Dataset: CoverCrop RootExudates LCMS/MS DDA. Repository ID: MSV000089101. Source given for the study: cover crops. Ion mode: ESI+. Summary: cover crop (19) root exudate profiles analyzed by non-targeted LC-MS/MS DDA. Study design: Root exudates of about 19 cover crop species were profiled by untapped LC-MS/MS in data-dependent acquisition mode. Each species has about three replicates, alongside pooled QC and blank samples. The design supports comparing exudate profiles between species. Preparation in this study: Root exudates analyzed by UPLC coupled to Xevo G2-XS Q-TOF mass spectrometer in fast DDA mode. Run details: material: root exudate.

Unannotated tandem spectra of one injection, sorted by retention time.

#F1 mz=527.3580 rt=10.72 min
MID (5–30 %): 69.0714, 105.0687, 109.1008, 112.1205, 138.0714, 145.0148, 148.0736, 169.0152, 175.1433, 231.9999, 233.1670, 329.0355, 340.0533, 376.0219, 386.1769, 389.1846, 393.7445, 400.2779, 428.2123, 429.3371, 440.2773, 447.1466, 464.2876, 465.3880, 469.1976, 487.2642, 487.3014, 491.3985, 505.8008. HIGH (> 30 %): 301.2032, 310.3572, 371.8035, 376.2392, 487.3286, 487.3497, 489.3648.

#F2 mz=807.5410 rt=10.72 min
LOW (≤ 5 %): 336.1765, 549.4270, 601.8726, 656.5237, 690.4851, 698.4654, 707.4740, 712.3914, 762.4020, 766.3204, 776.3516. MID (5–30 %): 139.9133, 389.1781, 593.4395, 631.8458, 676.8756, 691.3052, 707.4106, 740.8729, 747.3031, 750.3886, 779.0276, 790.5486, 799.3272. HIGH (> 30 %): 807.5525.

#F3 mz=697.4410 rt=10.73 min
HIGH (> 30 %): 79.0581, 124.0165, 137.0908, 140.0709, 175.1400, 183.1740, 364.2074, 385.1836, 417.2205, 420.3217, 434.2607, 448.3535, 469.1867, 494.9097, 499.3289, 538.2469, 546.7580, 572.2972, 589.3793, 593.3943, 594.2489, 594.2867, 604.7935, 607.3331, 611.1996, 613.3771, 615.4619, 618.3596, 629.1063, 629.2896, 638.1414, 652.9894, 656.3411, 680.3375, 692.0457.

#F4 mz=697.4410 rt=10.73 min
MID (5–30 %): 104.0714, 179.1443, 184.0926, 233.1051, 278.8996, 281.0416, 283.2600, 306.9456, 315.0892, 327.1262, 329.2244, 339.2698, 387.2448, 393.2540, 409.2888, 412.2899, 419.2910, 423.3884, 443.3366, 449.2220, 509.2616, 517.4592, 544.0048, 577.0427, 578.4696, 585.0420, 616.9511, 631.3237, 640.2966, 651.9108, 661.2731, 661.8047, 669.7242, 680.3176, 680.3806. HIGH (> 30 %): 697.4373.

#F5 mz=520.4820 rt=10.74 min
LOW (≤ 5 %): 205.1320, 216.0722, 351.3947, 367.2549, 438.1473, 479.1633, 497.2895. MID (5–30 %): 146.0652, 268.2941, 327.2898, 351.3785, 395.1257, 397.1270, 397.1402, 398.1432, 399.1310, 422.2968, 440.1534, 479.3083. HIGH (> 30 %): 350.3828.

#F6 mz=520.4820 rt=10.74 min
MID (5–30 %): 113.0963, 166.0867, 195.0053, 213.0482, 251.9930, 273.0992, 277.2018, 321.8982, 327.2939, 329.7006, 350.4037, 356.0868, 369.0741, 377.7542, 397.1425, 398.1283, 398.1521, 399.1372, 420.2777, 429.2470, 432.3932, 437.2413, 438.1359, 439.1578, 439.1729, 455.8586, 459.2984, 476.2891, 479.2995, 480.2417, 480.3080. HIGH (> 30 %): 350.3737, 350.3876, 351.3820, 438.1622, 479.3168.

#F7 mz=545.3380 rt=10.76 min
HIGH (> 30 %): 125.0374, 131.0877, 140.0333, 167.9936, 211.7926, 225.1604, 237.0849, 242.0376, 251.1824, 286.1139, 301.0815, 301.2655, 320.2265, 329.2074, 359.2716, 364.2751, 385.1944, 391.1859, 392.3016, 399.3407, 401.1684, 401.2544, 431.2303, 443.2842, 445.2614, 454.2302, 465.1396, 479.3100, 484.3679, 485.2982, 504.2623, 505.2691, 509.3910, 516.2645, 527.4402, 528.4764.

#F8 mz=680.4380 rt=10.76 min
MID (5–30 %): 86.0987, 104.1013, 170.9688, 207.1923, 208.1800, 225.2382, 263.0683, 269.0540, 289.0525, 301.9657, 313.2694, 313.2804, 314.2834, 327.2638, 333.1671, 343.1954, 361.1424, 385.1754, 437.2845, 444.1833, 483.3569, 513.2533, 526.3843, 535.4197, 538.4768, 550.4212, 553.2554, 560.2927, 576.3605, 599.2424, 607.2950, 638.4171, 645.2181, 680.4401. HIGH (> 30 %): 184.0720, 184.0798.

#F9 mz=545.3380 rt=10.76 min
MID (5–30 %): 133.0887, 147.0811, 163.1108, 258.8275, 280.1283, 321.1939, 335.9370, 347.1968, 377.1762, 416.3810, 421.2295, 446.2434, 447.2682, 464.1286, 473.3188, 478.7308, 527.3348. HIGH (> 30 %): 240.1254, 267.1780, 283.0553, 292.3022, 309.1849, 336.3015, 351.8110, 354.8770, 370.2094, 381.1717, 382.1627, 401.3061, 410.2371, 454.2714, 464.1640, 472.7682, 502.3876, 528.5340, 545.3373.

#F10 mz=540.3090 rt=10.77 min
MID (5–30 %): 113.0549, 119.0697, 135.1218, 140.0407, 147.0707, 149.1328, 169.9679, 173.1152, 207.1039, 227.2010, 237.1437, 295.1724, 321.1264, 375.1649, 398.9511, 439.7879, 449.2741, 454.3336, 459.3790, 493.8723, 499.3184, 507.4923. HIGH (> 30 %): 109.0634, 112.1163, 332.1118, 346.3127, 385.1649, 392.3048, 402.8579, 441.1604, 453.3285, 478.7483, 480.3160, 499.2875, 517.2847, 523.4217.

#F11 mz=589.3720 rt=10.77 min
MID (5–30 %): 87.0461, 133.1060, 140.0826, 225.1225, 240.0965, 275.2370, 277.2178, 292.1553, 309.2138, 338.1177, 346.0721, 374.2961, 377.1995, 381.7063, 385.1776, 395.2390, 407.1891, 419.2468, 427.3539, 473.3439, 478.4154, 508.2634, 515.2447, 525.2748, 528.3630, 542.3062, 548.2057, 551.8660, 553.3483, 572.3465, 578.8751. HIGH (> 30 %): 501.3152, 543.2375, 589.3669.

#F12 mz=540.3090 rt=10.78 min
MID (5–30 %): 385.2346, 500.3817. HIGH (> 30 %): 59.0519, 81.0688, 89.0613, 123.0848, 133.0895, 221.0513, 227.2148, 233.0093, 252.1772, 260.1126, 270.1696, 278.2275, 279.1037, 291.1533, 296.2391, 318.2568, 370.0231, 372.1740, 375.2170, 395.3008, 416.2008, 419.8365, 421.3625, 441.8195, 453.3304, 455.3541, 471.8802, 491.3790, 498.3519, 499.2449, 499.3135, 499.3353, 509.2955, 540.3010.

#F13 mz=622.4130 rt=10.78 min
HIGH (> 30 %): 114.0961, 142.0764, 151.0713, 166.0596, 175.1342, 261.1985, 267.0984, 267.8917, 271.2233, 289.1317, 299.2388, 363.2422, 367.7575, 385.1805, 435.9358, 475.1351, 492.9470, 496.2429, 503.4281, 504.2914, 531.7010, 536.2941, 540.3688, 542.3734, 555.2700, 561.3642, 578.1637, 581.1708, 581.2894, 582.3579, 604.1288, 605.2225, 605.5977, 607.7957, 614.7422.

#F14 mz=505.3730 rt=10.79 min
MID (5–30 %): 109.0962, 135.1166, 145.1028, 164.9270, 165.0882, 173.0963, 177.1262, 195.1038, 203.1800, 217.1270, 227.1816, 306.1291, 335.0947, 341.3225, 367.3402, 383.1599, 413.6976, 424.2194, 424.2397, 427.3646, 427.3833, 438.2046, 445.3679, 447.3529, 458.2321, 459.2831, 459.2930, 464.2107, 464.2719, 465.2359, 465.3004, 470.3691, 475.2975, 488.1536, 488.3791. HIGH (> 30 %): 505.3674.

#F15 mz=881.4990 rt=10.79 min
MID (5–30 %): 151.0751, 349.2174, 385.1811, 513.3116, 519.3066, 520.7485, 533.3474, 630.7088, 648.3936, 650.4242, 698.9592, 727.3182, 824.8681, 834.4066, 836.3775, 836.4650, 840.5869, 841.4418, 842.2742, 860.8484, 861.3887, 864.5823, 865.2899, 873.4399. HIGH (> 30 %): 881.5039.

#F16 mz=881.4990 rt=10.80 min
MID (5–30 %): 249.1703, 385.2195, 395.1690, 498.2335, 518.2875, 521.3030, 541.2766, 598.0739, 660.2756, 679.1467, 751.3608, 763.3605, 780.0396, 803.9586, 835.3391, 835.4059, 835.4651, 840.9444, 841.3323, 841.4967, 845.5887, 854.4552. HIGH (> 30 %): 828.0811, 881.5034.

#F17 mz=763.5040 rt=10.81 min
LOW (≤ 5 %): 179.0768, 184.0739, 243.1059, 265.1763, 386.1729, 399.7326, 423.3026, 441.1346, 461.3409, 467.5709, 518.8350, 523.3030, 559.2147, 565.9075, 589.2830, 593.4366, 601.3887, 603.3257, 660.0009, 662.4584, 664.9497, 681.3881, 690.9163, 719.3829, 743.4318, 761.9639. MID (5–30 %): 106.0794, 258.1358, 303.1964, 484.3960, 495.1955, 498.7434, 663.4238, 746.4523. HIGH (> 30 %): 401.1513, 763.5141.

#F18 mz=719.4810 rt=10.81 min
HIGH (> 30 %): 120.0808, 167.0727, 175.1088, 223.0977, 305.1994, 385.1789, 387.2440, 399.3044, 401.1552, 467.3287, 470.4221, 483.8669, 496.2027, 505.3114, 522.9193, 535.3474, 545.0711, 550.1284, 580.7883, 589.1718, 596.0611, 599.0073, 633.1700, 637.1754, 637.9127, 638.3623, 651.9070, 674.9896, 678.2930, 678.3889, 679.3484, 683.3834, 686.1883, 687.9935, 692.3839, 703.4166.

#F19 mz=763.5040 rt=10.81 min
MID (5–30 %): 129.1067, 228.1624, 295.1612, 358.1569, 378.3204, 385.1594, 385.1780, 386.1926, 390.0641, 400.2590, 402.1620, 402.2220, 421.3058, 426.3345, 438.1366, 467.3786, 490.4779, 566.7582, 572.4599, 590.6076, 602.4427, 604.4854, 641.3736, 680.7715, 682.3862, 682.9285, 682.9582, 683.1100, 683.4410, 723.1945, 723.4213, 741.3906, 745.3480, 759.7581. HIGH (> 30 %): 401.1544, 572.2674.

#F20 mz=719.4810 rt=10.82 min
MID (5–30 %): 243.1404, 276.1623, 389.2202, 414.8075, 472.1679, 493.2392, 518.3311, 523.3627, 550.8183, 592.3909, 597.0413, 617.4183, 619.3348. HIGH (> 30 %): 105.0770, 273.1047, 385.1737, 412.1944, 421.2261, 473.2423, 526.0809, 531.2833, 564.3566, 576.2158, 578.4835, 586.5157, 599.5409, 611.2803, 639.3138, 660.4885, 678.1075, 678.1569, 678.3676, 679.4158, 696.8817, 702.3905, 702.5106.

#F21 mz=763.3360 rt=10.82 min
MID (5–30 %): 261.0450, 279.0891, 295.1068, 349.2620, 365.2472, 385.1740, 385.2019, 386.1919, 401.0944, 401.1611, 401.2010, 401.2261, 402.1537, 412.3193, 422.4687, 424.9185, 483.1724, 493.0840, 510.2757, 525.2896, 568.1845, 571.8123, 636.9366, 647.1007, 650.3255, 664.1334, 696.8562, 703.4847, 716.4008, 718.0966, 754.8649, 755.8845, 756.4818. HIGH (> 30 %): 401.1450, 763.3430.

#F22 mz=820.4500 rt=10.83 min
LOW (≤ 5 %): 365.2608, 385.2484, 416.2372, 618.3344, 651.3035, 657.4563, 698.2368, 711.3599, 775.1711. MID (5–30 %): 133.0856, 318.1728, 339.1277, 345.3855, 354.0332, 446.9558, 456.9038, 457.3054, 469.3737, 543.5673, 547.0706, 549.2941, 565.3052, 615.3163, 629.4305, 651.3475, 655.4158, 659.2581, 668.3306, 679.4756, 693.5266, 747.3592, 763.3428, 802.5054, 804.4974, 818.3921. HIGH (> 30 %): 820.4619.

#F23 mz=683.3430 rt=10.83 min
LOW (≤ 5 %): 175.0327, 225.1172, 319.6838, 508.0686, 531.7397, 568.3389, 666.5511. MID (5–30 %): 131.0716, 133.0818, 179.0651, 237.1312, 337.2329, 351.2870, 354.1747, 385.1783, 514.4456, 539.4252, 540.4457, 545.3253, 553.1757. HIGH (> 30 %): 353.1729.

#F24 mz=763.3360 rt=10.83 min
LOW (≤ 5 %): 89.0638, 188.0912, 237.1674, 271.1361, 293.2129, 401.1748, 402.1639, 455.8560, 506.0250, 551.9013, 582.2000, 585.2195, 605.2141, 607.9534, 617.2969, 631.3262, 641.9697, 647.3331, 657.1409, 663.3204, 673.6287, 682.3214, 682.3989, 693.3501, 722.3566, 724.4683, 732.9047, 741.4709, 754.4443. MID (5–30 %): 339.1733, 385.1800, 401.1484, 514.3340, 752.3772. HIGH (> 30 %): 763.3467.

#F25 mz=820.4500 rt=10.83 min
MID (5–30 %): 153.0947, 159.1110, 277.2254, 435.3153, 448.2755, 459.3368, 501.1033, 527.0756, 539.9556, 588.7615, 651.1747, 659.2448, 665.3434, 671.7199, 699.6569, 702.7090, 706.2438, 720.4911, 721.9132, 723.4495, 737.2173, 763.0212, 763.3169, 763.3517, 765.3434, 767.8646, 780.3274, 786.0835, 786.4417, 791.3747, 795.9694, 802.4713, 810.9401. HIGH (> 30 %): 820.4444.

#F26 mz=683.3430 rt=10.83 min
LOW (≤ 5 %): 59.0558, 90.0568, 189.0280, 320.2281, 353.2215, 444.3482, 463.3906, 647.0392. MID (5–30 %): 133.0881, 243.1582, 271.0919, 354.1736, 385.1820, 461.3217, 544.2700, 548.6998, 597.4507, 647.3558, 660.8182, 660.8898, 683.3518. HIGH (> 30 %): 105.0720, 353.1732.

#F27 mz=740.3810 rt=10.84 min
LOW (≤ 5 %): 133.0910, 332.8533, 518.6802, 675.1484, 718.3810. MID (5–30 %): 301.0777, 375.2697, 385.1791, 401.1425, 401.1599, 405.1666, 439.3137, 443.1224, 538.7610, 559.3998, 600.4958, 665.3201, 680.4767, 683.0078, 692.2636, 694.1534, 694.4062, 704.4663, 707.1314, 711.4008, 714.1742, 715.3122, 718.8763, 722.4553. HIGH (> 30 %): 740.3804.

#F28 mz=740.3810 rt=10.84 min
LOW (≤ 5 %): 81.0637, 105.0700, 157.1225, 217.1181, 224.9543, 353.1743, 441.2780, 453.0625, 571.4114, 597.4730, 600.4941, 602.8092, 603.5461, 618.9427, 623.4259, 648.7056, 650.2464, 656.3884, 659.1078, 683.3386, 704.2186, 710.9096, 718.8682, 723.3961, 731.0689. MID (5–30 %): 177.1175, 244.0720, 672.4011, 710.4066, 711.3910, 722.4586. HIGH (> 30 %): 740.3903.

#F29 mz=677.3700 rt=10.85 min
MID (5–30 %): 83.0462, 115.0757, 133.0847, 137.1309, 144.0742, 158.1039, 166.0878, 205.0942, 210.1150, 251.1350, 251.1443, 256.1346, 291.2409, 371.2944, 477.8202, 520.3267, 520.4124, 567.4623, 595.0932, 618.0587, 619.2991, 644.8542, 659.8105, 668.3639. HIGH (> 30 %): 105.0719, 193.1263, 637.2445, 644.3639, 654.3843, 677.3610.

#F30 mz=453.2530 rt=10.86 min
MID (5–30 %): 99.0097, 101.0666, 117.0881, 156.1348, 165.1614, 169.1213, 269.1596, 291.1776, 327.2022, 353.3961, 372.3516, 372.3673, 380.1730, 382.2279, 413.0024, 413.2137, 422.0609, 435.2991, 435.3329. HIGH (> 30 %): 127.0740, 142.9458, 193.1972, 215.1828, 225.1644, 235.1375, 254.1364, 254.2486, 281.1665, 285.1154, 310.3528, 329.2614, 331.1782, 385.1757, 393.2943, 411.2682, 413.2345.
